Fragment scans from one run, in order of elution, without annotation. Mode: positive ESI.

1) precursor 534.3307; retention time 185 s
531.293(18.5);
526.576(17.2);
518.355(24.0);
518.326(20.5);
517.323(100.0);
486.241(14.8);
357.137(12.5);
254.166(12.2);
247.017(18.6);
244.118(12.5);
191.140(13.7);
183.153(13.5);
182.082(14.8);
177.113(16.3);
175.097(12.3);
147.104(17.1);
103.068(18.5);
103.038(33.1)

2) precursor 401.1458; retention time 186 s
383.150(100.0);
371.682(27.8);
368.124(26.0);
351.125(35.1);
344.891(22.9);
323.383(26.3);
319.854(28.9);
293.194(25.8);
293.118(22.9);
280.111(22.9);
267.069(22.7);
234.105(36.9);
229.091(23.5);
213.136(22.9);
185.108(28.9);
163.027(22.7);
133.087(46.9);
89.062(25.3)

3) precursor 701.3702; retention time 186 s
698.837(73.8);
698.681(71.3);
665.315(63.1);
662.145(68.0);
650.198(56.6);
644.002(77.9);
617.648(69.7);
610.208(74.6);
606.216(66.4);
542.180(74.6);
540.559(59.8);
536.984(63.1);
503.682(86.0);
453.651(56.6);
451.108(100.0);
414.294(56.6);
379.159(62.3);
187.071(82.8)

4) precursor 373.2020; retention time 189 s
371.163(26.3);
359.870(22.0);
353.159(21.1);
352.911(21.7);
307.118(25.1);
300.040(33.7);
298.026(24.3);
291.906(21.1);
290.907(26.0);
248.081(21.4);
241.967(21.7);
241.186(22.0);
211.177(43.1);
188.102(67.1);
177.112(59.7);
175.152(24.9);
133.086(66.8);
89.059(100.0)

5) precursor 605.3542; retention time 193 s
603.198(32.3);
597.304(13.6);
570.581(15.3);
561.359(24.6);
530.943(14.7);
450.944(15.2);
309.194(13.9);
297.245(14.5);
223.160(20.9);
222.145(12.6);
181.016(12.6);
178.111(20.1);
177.109(27.1);
148.101(12.6);
147.101(23.2);
133.084(59.7);
103.075(100.0);
89.057(49.0)

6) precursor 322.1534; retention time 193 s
318.156(76.9);
302.879(50.0);
300.147(54.7);
298.941(73.8);
286.109(51.6);
279.218(50.8);
278.137(19.8);
254.915(74.6);
207.055(57.1);
202.102(66.7);
189.041(100.0);
179.140(53.9);
153.127(51.6);
147.151(64.3);
123.075(75.4);
107.998(14.3);
103.071(66.7);
89.065(79.3)

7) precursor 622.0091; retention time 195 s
605.365(28.7);
539.998(32.6);
536.812(30.0);
477.991(100.0);
471.756(23.1);
455.988(30.5);
424.258(27.9);
421.211(24.2);
380.111(39.7);
349.961(46.3);
348.431(28.9);
332.849(28.2);
290.928(31.1);
269.927(25.0);
267.944(30.0);
211.075(23.9);
206.970(27.6);
177.112(38.4)

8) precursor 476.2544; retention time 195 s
449.224(22.4);
445.272(23.7);
437.244(24.6);
410.882(21.8);
393.214(84.9);
349.181(34.2);
345.805(21.6);
305.153(36.4);
296.211(20.9);
269.148(22.4);
256.121(19.6);
201.112(24.2);
177.111(35.7);
173.076(19.0);
145.083(42.0);
134.091(19.2);
133.085(94.6);
89.058(100.0)

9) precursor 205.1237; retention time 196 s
194.101(76.4);
187.024(67.2);
181.039(35.7);
134.945(100.0);
129.108(13.6);
106.978(80.8)

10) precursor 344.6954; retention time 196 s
343.101(23.0);
337.211(22.6);
335.134(22.8);
325.087(23.3);
322.158(30.3);
301.085(20.9);
252.091(18.3);
189.041(34.3);
188.102(33.6);
181.048(89.1);
177.110(49.4);
167.066(18.2);
163.074(24.7);
161.061(18.7);
147.102(27.7);
133.080(60.4);
103.074(51.8);
89.060(100.0)

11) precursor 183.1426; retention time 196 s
178.978(16.2);
161.105(16.5);
159.967(37.3);
157.161(4.4);
157.139(16.5);
156.136(100.0);
121.044(26.7);
113.960(22.1);
105.033(21.3);
100.070(12.6);
97.968(26.7)

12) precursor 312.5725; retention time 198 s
302.057(21.5);
301.079(100.0);
298.030(22.6);
295.049(45.0);
292.081(25.3);
291.894(36.2);
283.052(22.3);
277.053(31.1);
275.204(26.4);
241.068(24.0);
237.002(25.6);
213.091(23.2);
185.082(29.2);
181.052(46.6);
160.993(31.3);
153.017(25.1);
117.067(20.7);
84.039(20.2)

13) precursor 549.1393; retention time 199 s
547.385(33.1);
529.239(23.4);
506.839(26.2);
489.292(24.6);
488.318(100.0);
466.959(23.0);
464.743(25.6);
458.293(26.8);
446.739(24.0);
425.070(24.0);
410.994(26.2);
349.148(24.3);
263.118(26.8);
253.923(36.6);
241.154(30.3);
215.133(94.7);
199.131(88.1);
151.041(25.9)

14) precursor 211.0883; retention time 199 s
207.008(32.9);
200.085(4.8);
180.042(7.1);
149.078(28.2);
149.058(96.4);
105.032(100.0)

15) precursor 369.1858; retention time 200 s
367.278(16.9);
367.208(100.0);
366.685(18.4);
354.215(12.4);
349.199(11.0);
333.201(10.9);
327.225(16.1);
318.091(19.1);
251.123(13.8);
251.081(13.2);
234.152(11.0);
189.046(11.3);
165.130(11.9);
151.107(10.9);
137.050(13.6);
134.110(12.1);
103.073(14.2);
89.059(25.1)

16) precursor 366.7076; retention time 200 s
365.192(36.8);
316.932(28.8);
314.182(26.2);
309.169(57.8);
306.064(26.5);
251.121(40.4);
243.153(35.7);
220.922(31.1);
209.136(25.5);
196.083(33.7);
195.112(25.7);
183.091(24.7);
167.083(24.2);
166.089(58.6);
159.036(23.9);
133.083(100.0);
103.074(55.3);
89.058(84.1)

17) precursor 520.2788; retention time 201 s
516.512(14.7);
510.132(11.6);
509.996(14.1);
507.495(100.0);
498.494(18.1);
440.785(12.5);
430.825(13.2);
382.886(13.1);
362.187(11.4);
361.176(11.3);
306.037(12.0);
269.154(12.8);
251.073(12.4);
240.077(11.6);
215.126(11.9);
133.085(46.9);
95.009(22.4);
89.058(13.7)

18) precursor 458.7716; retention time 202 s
457.155(22.4);
453.058(24.2);
450.277(29.0);
441.280(25.7);
433.169(39.1);
427.864(30.7);
404.195(28.4);
403.955(29.0);
349.173(22.4);
315.154(23.0);
233.084(23.3);
233.020(23.0);
188.099(34.0);
177.109(100.0);
175.093(49.2);
133.113(30.7);
133.083(29.5);
89.059(53.1)

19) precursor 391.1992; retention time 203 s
389.207(43.6);
388.898(12.9);
388.702(100.0);
380.719(24.9);
380.219(38.9);
367.217(11.6);
355.140(12.6);
217.121(22.7);
217.095(11.4);
210.115(11.0);
188.109(19.9);
177.112(27.8);
173.098(12.0);
166.090(15.4);
147.104(37.5);
133.087(11.9);
103.075(86.5);
89.061(29.1)

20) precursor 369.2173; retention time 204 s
367.271(22.2);
367.213(86.7);
351.204(15.8);
350.406(21.0);
344.086(16.0);
342.137(20.1);
328.107(19.9);
311.125(19.1);
293.135(25.3);
265.135(23.9);
251.120(100.0);
239.159(18.2);
177.110(17.8);
161.056(20.5);
133.085(62.4);
103.075(50.2);
91.056(16.2);
89.058(34.0)

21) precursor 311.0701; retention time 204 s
309.199(7.2);
309.165(4.8);
297.924(4.9);
292.903(6.2);
246.098(5.5);
245.104(21.9);
236.029(9.1);
230.080(7.0);
218.021(15.7);
173.063(7.5);
157.082(8.6);
156.076(100.0);
156.010(58.8);
155.067(17.2);
154.059(9.6);
127.052(7.4);
108.045(17.7);
92.047(8.9)

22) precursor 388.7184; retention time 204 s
386.896(92.5);
371.883(81.2);
371.190(81.2);
370.886(85.7);
354.982(71.5);
352.876(70.7);
343.203(75.2);
298.820(69.2);
288.337(97.0);
253.175(96.3);
233.075(78.2);
221.139(63.9);
217.132(82.7);
195.088(65.4);
191.046(67.7);
179.013(66.9);
177.110(100.0);
103.075(94.8)

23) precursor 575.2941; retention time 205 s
573.311(28.4);
572.796(30.0);
572.306(100.0);
569.311(33.9);
565.835(17.8);
564.826(21.9);
564.321(28.0);
537.270(15.9);
511.786(27.0);
487.016(16.3);
482.271(12.9);
461.064(13.3);
351.123(16.4);
305.188(14.6);
305.153(19.8);
189.042(12.9);
139.036(12.9);
133.087(22.3)

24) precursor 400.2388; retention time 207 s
391.872(38.9);
369.171(35.4);
362.931(44.0);
327.151(36.2);
297.194(40.1);
278.075(47.5);
266.009(35.4);
260.910(44.4);
221.134(37.7);
219.130(45.5);
177.108(100.0);
168.105(40.8);
156.074(42.0);
133.106(37.7);
133.086(79.4);
117.085(38.5);
103.074(84.4);
89.060(88.7)

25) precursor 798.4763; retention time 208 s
665.217(81.1);
586.755(87.4);
552.310(69.4);
512.741(85.6);
498.737(93.7);
474.907(75.7);
455.994(100.0);
431.244(83.8);
408.121(79.3);
366.075(96.4);
314.088(66.7);
285.064(90.1);
279.063(65.8);
262.094(67.6);
245.150(73.0);
181.047(64.9);
161.074(95.5);
133.025(81.1)

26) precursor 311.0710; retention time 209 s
309.198(39.5);
309.133(25.1);
294.920(37.2);
276.913(52.1);
274.182(37.2);
273.034(35.8);
266.143(46.5);
258.893(25.6);
256.878(20.9);
250.177(40.9);
247.089(59.5);
246.890(100.0);
218.025(37.2);
212.032(50.7);
201.100(40.9);
156.093(51.1);
156.008(64.2);
85.110(49.3)

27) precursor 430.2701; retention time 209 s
424.248(43.4);
422.273(42.0);
421.769(36.2);
318.183(19.3);
305.154(25.2);
283.183(26.9);
254.142(22.6);
239.149(19.6);
233.068(25.9);
232.127(29.4);
228.151(21.6);
227.105(20.4);
210.118(37.7);
177.116(31.6);
173.095(20.6);
133.088(32.1);
103.075(100.0);
89.057(56.3)

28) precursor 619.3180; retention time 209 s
616.840(100.0);
608.354(35.1);
602.301(45.3);
558.019(37.4);
540.009(35.1);
525.290(54.7);
477.994(55.5);
457.311(39.6);
419.137(62.2);
416.951(35.1);
415.982(43.4);
387.836(39.2);
334.932(43.8);
237.998(42.6);
207.959(37.4);
181.048(38.1);
135.117(40.8);
133.084(34.7)

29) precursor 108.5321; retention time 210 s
98.511(100.0);
97.512(27.1);
90.522(28.7)

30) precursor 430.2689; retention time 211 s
387.877(58.9);
375.213(65.9);
341.883(88.4);
340.894(63.6);
335.095(65.9);
309.133(63.6);
305.148(89.9);
293.085(87.6);
291.148(88.4);
271.838(100.0);
248.856(69.0);
207.058(69.8);
191.087(64.4);
177.114(69.0);
167.119(57.4);
137.062(57.4);
122.088(65.1);
103.070(89.2)

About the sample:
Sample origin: Homo sapiens
Mass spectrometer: maXis
Preparation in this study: Skin swabbed with moist swab (50% ethanol), extracted in ethanol-water 1:1, internal standards sulfadimethoxine and sulfachloropyridazine; reverse phase C18, ESI positive, maXis QTOF.
Material: facial skin swab
Clinical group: healthy
Method: C18 reverse phase, ESI positive, maXis
Extract: ethanol-water 1:1
Data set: Shiseido skin samples
Tags: skin, beauty products
